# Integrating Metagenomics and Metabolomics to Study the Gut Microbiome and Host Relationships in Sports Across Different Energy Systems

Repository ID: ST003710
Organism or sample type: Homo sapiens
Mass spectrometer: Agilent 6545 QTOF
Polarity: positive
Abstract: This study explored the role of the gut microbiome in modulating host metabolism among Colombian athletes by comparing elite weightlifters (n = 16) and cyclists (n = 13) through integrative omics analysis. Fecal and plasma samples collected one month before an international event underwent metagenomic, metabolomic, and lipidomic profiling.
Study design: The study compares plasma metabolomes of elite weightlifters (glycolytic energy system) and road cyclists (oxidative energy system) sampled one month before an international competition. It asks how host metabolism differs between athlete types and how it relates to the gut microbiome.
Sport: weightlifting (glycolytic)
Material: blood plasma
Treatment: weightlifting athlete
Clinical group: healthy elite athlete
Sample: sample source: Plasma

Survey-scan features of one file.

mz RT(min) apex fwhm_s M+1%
68.983 0.53 3.2e4 3 -
67.998 0.53 3.0e4 4 -
588.813 0.55 2.6e4 3 -
191.077 0.57 1.5e4 3 -
191.041 0.58 1.1e4 4 -
98.919 0.58 9.8e3 3 -
112.896 0.60 9.4e4 3 -
403.008 0.60 3.8e4 4 -
418.982 0.60 2.6e4 4 -
434.956 0.60 1.8e4 4 -
140.069 0.60 1.7e4 5 -
476.941 0.60 1.7e4 4 -
460.966 0.60 1.2e4 4 -
162.113 0.62 2.0e5 4 8
359.044 0.62 7.7e4 4 13
375.017 0.62 4.9e4 4 15
104.107 0.62 4.6e4 5 -
381.026 0.62 4.2e4 5 12
390.991 0.62 1.8e4 4 -
203.053 0.62 1.5e4 4 -
695.099 0.62 1.3e4 3 -
369.010 0.62 1.2e4 4 -
315.081 0.63 1.1e6 5 13
337.062 0.63 2.0e5 4 12
118.086 0.63 1.4e5 4 6
353.036 0.63 9.7e4 4 13
629.153 0.63 8.1e4 3 23
331.054 0.63 7.6e4 5 13
645.126 0.63 2.9e4 4 25
673.116 0.63 2.3e4 3 -
182.042 0.63 2.2e4 4 -
103.039 0.63 2.2e4 4 -
943.225 0.63 2.1e4 3 -
102.091 0.63 2.0e4 4 -
144.102 0.63 1.9e4 3 -
257.074 0.63 1.8e4 4 6
316.117 0.63 1.3e4 4 20
204.123 0.65 5.1e4 4 -
229.155 0.65 1.7e4 5 8
169.036 0.65 9.2e3 3 -
160.061 0.67 1.3e6 12 10
132.066 0.67 8.0e5 11 7
293.099 0.67 7.3e5 9 12
114.055 0.67 3.3e5 11 6
247.093 0.67 1.3e5 9 10
86.060 0.67 6.8e4 9 5
952.172 0.67 2.0e4 6 44
74.060 0.67 2.0e4 10 -
101.047 0.67 1.9e4 9 -
136.076 0.67 1.0e4 4 -
660.082 0.67 9.8e3 6 -
102.055 0.68 4.1e4 11 7
56.050 0.68 1.5e4 11 -
623.136 0.68 1.2e4 6 22
968.146 0.68 9.7e3 6 32
930.191 0.70 6.5e4 7 39
638.100 0.70 3.2e4 9 30
247.123 0.70 1.0e4 10 13
187.071 0.70 9.7e3 15 -
317.056 0.72 1.3e4 18 -
126.030 0.78 1.4e4 3 -
169.036 0.80 7.5e4 3 6
204.123 0.80 4.9e4 3 9
346.010 0.80 2.3e4 6 -
302.020 0.80 1.9e4 25 19
141.041 0.80 1.5e4 3 -
152.009 0.80 1.2e4 3 -
347.017 0.80 1.1e4 17 -
137.046 0.80 1.1e4 4 -
121.065 0.81 1.2e4 5 10
136.076 0.83 1.4e5 4 10
123.044 0.83 1.0e5 4 9
119.049 0.83 7.5e4 4 10
165.055 0.83 2.3e4 4 7
147.044 0.83 2.1e4 4 15
77.039 0.83 2.1e4 4 -
95.049 0.83 1.8e4 4 -
182.081 0.83 1.1e4 4 -
107.049 0.83 9.8e3 4 -
118.065 0.83 9.5e3 4 -
136.040 0.90 1.0e4 5 -
153.066 0.91 2.2e4 4 9
229.155 0.96 2.7e4 7 15
218.139 1.00 1.5e4 7 14
118.065 1.38 9.2e3 8 -
120.081 1.39 6.8e5 6 9
103.054 1.39 2.6e5 6 9
77.039 1.39 6.6e4 6 7
107.049 1.39 2.3e4 6 12
166.086 1.39 1.6e4 6 13
119.073 1.39 1.3e4 6 -
105.045 1.39 1.2e4 6 -
95.049 1.39 1.2e4 6 8
131.049 1.39 9.7e3 6 -
181.072 1.71 3.0e4 7 9
138.066 1.72 1.1e4 7 -
126.092 1.99 1.0e4 7 11
922.010 2.20 1.0e5 557 21
188.071 2.46 4.9e5 5 13
146.060 2.46 2.6e5 5 10
118.065 2.46 2.0e5 5 8
144.081 2.46 1.8e5 5 10
132.081 2.46 7.8e4 5 10
159.092 2.46 6.9e4 5 10
143.073 2.46 6.5e4 5 -
205.098 2.46 6.2e4 5 14
170.060 2.46 5.7e4 5 13
117.057 2.46 4.7e4 5 -
142.065 2.46 4.4e4 5 -
130.065 2.46 4.2e4 5 14
115.054 2.46 4.2e4 5 13
117.070 2.46 1.9e4 5 -
160.076 2.46 1.3e4 5 -
118.086 2.48 2.6e4 7 10
78.997 2.58 1.2e4 350 -
188.071 2.96 5.9e4 4 11
146.060 2.96 1.8e4 4 12
118.065 2.96 1.3e4 4 9
144.081 2.96 1.1e4 4 -
72.937 3.03 2.5e4 462 -
99.948 3.11 1.2e4 369 -
246.170 3.22 1.5e4 4 -
585.375 3.22 1.1e4 10 -
77.039 3.22 1.0e4 5 -
105.034 3.24 1.1e4 5 -
130.050 3.34 3.7e4 4 -
287.101 3.34 1.3e4 4 -
212.118 3.93 7.3e4 4 13
119.060 3.93 1.8e4 4 -
156.139 4.07 1.1e4 4 12
453.344 4.49 1.1e4 4 31
304.213 4.59 1.4e4 4 -
130.065 4.63 9.8e3 4 -
239.092 4.73 2.6e4 4 14
193.086 4.73 1.7e4 4 -
179.070 4.73 1.3e4 4 -
130.065 5.27 1.3e4 4 13
98.984 5.34 3.1e4 13 -
585.271 5.52 2.1e5 4 37
363.217 6.31 3.8e4 4 32
288.217 6.34 4.5e4 4 17
332.244 6.36 1.1e4 4 24
271.206 7.00 1.2e4 4 24
314.233 7.25 3.7e4 4 18
314.233 7.50 2.1e4 4 24
829.698 7.51 2.2e4 9 -
737.735 7.51 1.7e4 9 -
948.225 7.51 1.7e4 9 5
829.949 7.51 1.6e4 9 -
948.081 7.51 1.4e4 11 6
948.368 7.51 1.3e4 9 -
947.938 7.51 1.2e4 11 15
181.086 7.53 3.8e4 4 11
829.824 7.53 2.0e4 11 3
737.623 7.53 1.4e4 9 67
737.512 7.53 1.3e4 9 91
829.573 7.55 1.6e4 10 71
585.272 7.58 5.7e5 5 37
316.249 7.86 1.2e5 4 20
158.154 8.01 3.7e4 5 11
102.092 8.01 1.2e4 4 4
512.335 8.22 1.8e4 7 25
240.232 8.54 3.0e4 4 15
343.296 8.54 2.0e4 4 24
342.264 8.54 1.3e4 4 23
1093.307 8.59 1.9e4 8 -
986.058 8.59 1.3e4 8 -
1093.181 8.60 1.7e4 8 -
1093.433 8.60 1.7e4 7 -
583.255 8.60 1.5e4 4 37
986.392 8.60 9.2e3 9 -
288.290 8.62 7.8e4 5 -
979.724 8.64 7.0e4 8 -
979.612 8.64 5.3e4 8 139
980.391 8.64 1.5e4 9 -
881.752 8.64 1.3e4 7 65
1093.054 8.64 1.2e4 9 120
980.058 8.65 5.1e4 9 3
979.500 8.65 3.4e4 8 207
1085.679 8.65 1.7e4 8 -
965.272 8.65 1.6e4 9 245
881.953 8.65 1.5e4 8 -
881.854 8.65 1.4e4 7 -
882.153 8.65 1.3e4 7 -
979.390 8.65 1.3e4 7 -
1086.055 8.67 8.7e4 8 -
1086.181 8.67 8.6e4 8 -
1085.930 8.67 6.7e4 8 89
1086.555 8.67 4.9e4 8 -
1085.804 8.67 4.2e4 7 196
965.495 8.67 3.5e4 8 -
965.828 8.67 2.8e4 7 -
1086.681 8.67 2.7e4 9 -
965.384 8.67 2.5e4 8 134
882.053 8.67 1.2e4 8 -
633.256 8.67 9.6e3 4 33
288.290 8.70 1.7e5 5 21
1073.423 8.70 1.1e4 7 66
1073.548 8.72 1.1e4 8 -
342.265 8.74 1.2e4 4 31
1086.935 8.78 2.0e4 8 175
149.023 8.80 7.7e4 5 10
1087.186 8.80 3.8e4 7 10
1087.313 8.80 3.6e4 9 7
1087.061 8.80 3.2e4 7 81
1087.688 8.80 2.0e4 7 -
1087.812 8.80 1.4e4 7 -
121.029 8.80 1.2e4 5 -
1071.304 8.82 2.4e4 8 6
1071.054 8.82 1.6e4 8 100
1071.680 8.82 1.1e4 8 -
1071.180 8.83 1.8e4 8 5
472.304 8.87 1.2e4 5 -
414.301 8.88 3.4e4 4 34
432.311 8.88 1.8e4 4 32
342.265 8.88 1.1e4 4 28
288.291 8.92 9.0e5 5 20
106.086 8.92 2.0e4 5 8
244.264 8.95 1.2e4 4 -
368.280 9.13 2.1e4 4 21
228.269 9.15 1.6e4 4 17
288.291 9.16 8.3e5 5 21
289.326 9.16 1.5e4 5 -
270.280 9.16 9.9e3 5 21
230.248 9.18 4.1e4 5 18
344.280 9.23 4.0e4 4 19
209.118 9.23 2.6e4 4 10
244.264 9.23 1.5e4 4 19
332.316 9.25 1.4e4 5 24
98.984 9.30 4.8e4 6 -
1087.192 9.41 1.7e4 8 15
1087.067 9.41 1.3e4 8 66
1087.315 9.43 1.6e4 7 19
1087.253 9.43 1.6e4 8 9
1087.129 9.43 1.4e4 7 -
1087.380 9.43 1.2e4 8 -
1079.124 9.44 1.5e4 8 13
1079.249 9.44 1.4e4 8 -
1079.375 9.44 1.3e4 8 16
1079.189 9.44 1.3e4 8 -
286.275 9.44 1.3e4 5 -
1079.312 9.44 1.1e4 10 20
1079.063 9.46 1.0e4 8 76
1078.999 9.46 9.2e3 8 81
370.296 9.82 3.1e4 5 24
268.264 9.92 1.0e4 5 22
118.086 9.94 1.1e4 99 -
415.213 9.96 4.9e5 4 26
119.086 9.96 2.3e5 4 11
437.194 9.96 8.4e4 4 24
135.081 9.96 8.2e4 4 9
453.168 9.96 5.9e4 4 26
281.139 9.96 4.8e4 4 17
107.086 9.96 3.3e4 4 12
432.238 9.96 2.3e4 4 31
846.442 9.96 1.6e4 4 50
468.309 9.96 1.3e4 4 34
416.255 9.96 1.2e4 6 -
251.129 9.99 2.7e4 6 17
205.123 9.99 1.1e4 5 -
316.322 10.04 1.0e5 4 23
288.254 10.06 1.6e4 5 19
264.269 10.09 1.8e4 5 22
380.256 10.09 1.2e4 5 26
270.316 10.14 6.3e4 5 16
299.139 10.19 1.8e4 5 21
585.270 10.19 1.5e4 5 37
584.263 10.19 1.1e4 5 -
119.086 10.20 9.6e3 5 14
468.309 10.22 1.3e5 4 25
415.212 10.22 1.0e4 5 28
437.194 10.22 9.2e3 4 28
316.322 10.25 5.3e5 4 21
542.324 10.25 9.2e3 4 29
494.325 10.39 2.8e4 4 25
518.325 10.40 2.8e4 4 29
542.325 10.45 5.9e4 4 32
316.322 10.47 4.1e5 5 20
149.060 10.47 2.1e4 5 10
337.105 10.47 1.5e4 5 15
105.034 10.47 9.9e3 5 13
512.336 10.50 3.0e4 4 35
518.325 10.52 5.2e4 5 30
372.311 10.52 1.4e4 4 -
304.301 10.58 1.1e5 6 22
494.325 10.63 2.4e5 4 26
516.307 10.63 1.1e4 4 33
299.139 10.65 1.7e4 4 17
585.270 10.65 1.3e4 4 31
482.325 10.65 1.2e4 6 26
478.294 10.83 2.1e4 4 25
337.274 10.83 1.4e4 5 31
520.343 10.90 1.3e6 4 36
184.074 10.90 1.9e5 5 6
542.323 10.90 9.4e4 4 29
1039.673 10.90 6.0e4 4 51
558.296 10.90 3.1e4 4 26
502.294 10.90 1.6e4 4 38
125.000 10.90 1.5e4 5 -
361.274 10.90 1.4e4 4 24
619.258 10.90 1.1e4 5 42
562.309 10.90 1.0e4 4 22
502.329 10.90 9.3e3 4 33
104.107 10.91 1.2e4 6 -
603.293 10.91 1.0e4 5 57
398.327 10.91 9.8e3 8 -
482.325 10.93 1.2e5 4 25
504.307 10.93 9.8e3 3 25
544.341 10.95 3.8e5 5 29
568.340 10.95 4.6e4 4 33
566.322 10.95 2.7e4 4 37
223.133 10.96 9.5e3 4 -
478.294 11.06 1.6e5 4 25
526.293 11.06 4.8e4 5 33
337.274 11.06 2.2e4 5 18
502.294 11.10 1.4e5 4 28
361.274 11.10 1.2e4 4 29
542.323 11.11 9.9e4 8 30
558.296 11.11 2.7e4 8 -
1021.627 11.11 1.9e4 4 55
521.346 11.13 1.3e6 5 25
1039.676 11.13 1.2e6 4 63
568.341 11.13 1.9e5 5 31
1061.656 11.13 4.9e4 5 68
502.330 11.13 3.0e4 4 24
1066.129 11.13 2.1e4 4 181
1092.586 11.13 2.0e4 5 64
1050.657 11.13 1.7e4 4 121
547.299 11.13 1.6e4 4 46
806.965 11.13 1.4e4 4 71
791.986 11.13 1.2e4 4 73
619.258 11.13 1.1e4 8 47
1077.629 11.13 1.1e4 4 96
562.309 11.13 9.3e3 7 38
1063.674 11.14 4.3e5 5 58
184.073 11.14 8.9e4 5 7
104.107 11.14 7.1e4 7 7
1078.632 11.14 2.2e4 4 66
1063.158 11.14 1.3e4 5 -
544.343 11.16 1.3e6 5 41
1087.673 11.16 1.2e5 5 62
1085.655 11.16 2.9e4 4 64
559.299 11.16 1.1e4 6 49
566.323 11.18 5.6e4 4 29
582.296 11.18 1.6e4 4 34
424.343 11.26 7.4e4 5 24
570.356 11.28 1.4e4 5 25
313.274 11.31 1.1e4 4 18
298.347 11.33 1.7e5 5 20
508.341 11.33 1.8e4 6 32
595.259 11.38 1.4e4 6 52
755.986 11.38 1.1e4 4 74
496.344 11.39 1.5e6 6 49
184.074 11.39 3.7e5 5 6
991.674 11.39 2.5e5 4 50
518.323 11.39 1.1e5 6 26
1013.656 11.39 3.8e4 4 60
125.000 11.39 3.7e4 5 -
534.296 11.39 3.1e4 5 32
104.107 11.39 2.0e4 5 9
478.330 11.39 1.7e4 5 29
98.984 11.39 1.5e4 5 -
1044.585 11.39 1.5e4 4 55
528.309 11.43 9.9e3 4 27
546.357 11.46 1.2e5 5 30
570.356 11.49 8.6e4 5 35
431.316 11.49 2.3e4 4 31
118.086 11.51 1.1e4 29 -
332.332 11.54 9.7e3 6 -
454.294 11.59 8.2e4 4 22
235.170 11.59 1.7e4 4 19
313.275 11.59 1.3e4 10 23
504.309 11.61 1.7e4 4 25
1003.159 11.64 2.7e4 6 78
538.309 11.64 9.7e3 10 -
498.390 11.66 4.6e4 8 -
478.330 11.66 4.6e4 6 24
1018.130 11.66 3.1e4 5 140
522.798 11.66 1.4e4 6 45
1029.630 11.66 1.1e4 6 72
770.464 11.66 1.1e4 6 146
755.987 11.66 1.1e4 7 90
515.313 11.66 1.0e4 6 51
991.681 11.67 1.5e6 5 81
497.348 11.67 1.5e6 6 31
496.434 11.67 5.3e5 4 -
546.357 11.67 4.0e5 5 29
496.458 11.67 3.9e5 5 -
496.483 11.67 2.9e5 4 -
1041.690 11.67 1.8e5 5 59
184.074 11.67 1.7e5 6 6
104.107 11.67 1.0e5 7 8
125.000 11.67 1.8e4 5 -
523.300 11.67 1.6e4 6 38
524.300 11.67 1.4e4 6 50
258.111 11.67 1.4e4 6 -
1013.656 11.69 6.8e4 6 52
1003.657 11.69 2.7e4 6 77
1002.658 11.69 2.2e4 7 -
518.323 11.71 1.2e5 9 27
